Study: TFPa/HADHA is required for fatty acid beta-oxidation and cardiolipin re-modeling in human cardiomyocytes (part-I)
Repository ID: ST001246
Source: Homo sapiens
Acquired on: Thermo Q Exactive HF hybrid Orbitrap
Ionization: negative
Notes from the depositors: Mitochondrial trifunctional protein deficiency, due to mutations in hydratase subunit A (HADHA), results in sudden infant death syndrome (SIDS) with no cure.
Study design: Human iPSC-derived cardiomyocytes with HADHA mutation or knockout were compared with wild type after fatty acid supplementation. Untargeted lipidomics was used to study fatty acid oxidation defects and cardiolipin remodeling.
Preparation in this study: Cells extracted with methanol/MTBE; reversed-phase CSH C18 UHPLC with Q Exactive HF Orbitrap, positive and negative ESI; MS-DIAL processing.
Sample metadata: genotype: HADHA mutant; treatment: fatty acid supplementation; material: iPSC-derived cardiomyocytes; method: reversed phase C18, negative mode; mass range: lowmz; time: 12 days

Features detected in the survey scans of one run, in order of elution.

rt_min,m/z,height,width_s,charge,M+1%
7.37,143.0352,1.4e5,3,-,-
7.38,212.1284,7.2e5,5,-,-
7.38,434.3383,2.3e5,12,-,-
7.38,284.9906,1.5e5,7,-,-
7.38,226.0903,1.4e5,9,-,-
7.39,115.9195,1.5e6,8,-,-
7.39,156.9800,6.7e5,9,-,-
7.39,826.6347,6.1e5,5,1,53
7.39,116.9712,2.6e5,8,-,-
7.39,789.5499,1.4e5,7,-,-
7.40,657.5241,9.4e5,3,-,-
7.40,684.5436,1.9e5,4,-,-
7.40,620.4646,1.5e5,7,-,-
7.41,106.0398,5.2e5,116,-,-
7.41,694.5732,2.3e5,5,-,-
7.41,212.9267,2.0e5,4,-,-
7.41,303.2331,2.0e5,5,-,-
7.41,171.1018,1.7e5,5,-,-
7.41,660.5294,1.5e5,6,-,-
7.42,707.5850,8.0e5,5,1,50
7.42,156.0558,1.6e5,5,-,-
7.42,158.9382,1.7e5,11,-,-
7.43,212.0186,8.6e5,14,-,-
7.43,212.9245,1.4e5,5,-,-
7.45,212.1281,6.6e5,5,-,-
7.45,693.5695,4.2e5,6,-,-
7.45,121.0396,2.3e5,84,-,-
7.45,624.5942,7.2e5,4,1,37
7.45,638.6103,6.9e5,4,1,53
7.45,800.6193,4.8e5,5,1,52
7.45,731.6308,3.9e5,4,1,56
7.45,720.6161,1.9e5,4,-,-
7.45,788.6399,1.8e5,4,-,-
7.45,173.1597,1.5e5,4,-,-
7.46,846.6611,5.9e5,5,1,53
7.46,176.6590,3.0e5,4,-,-
7.46,173.1550,2.4e5,4,-,-
7.46,738.6267,1.9e5,3,1,37
7.46,804.6045,1.8e5,4,-,-
7.46,938.6927,1.8e5,4,1,68
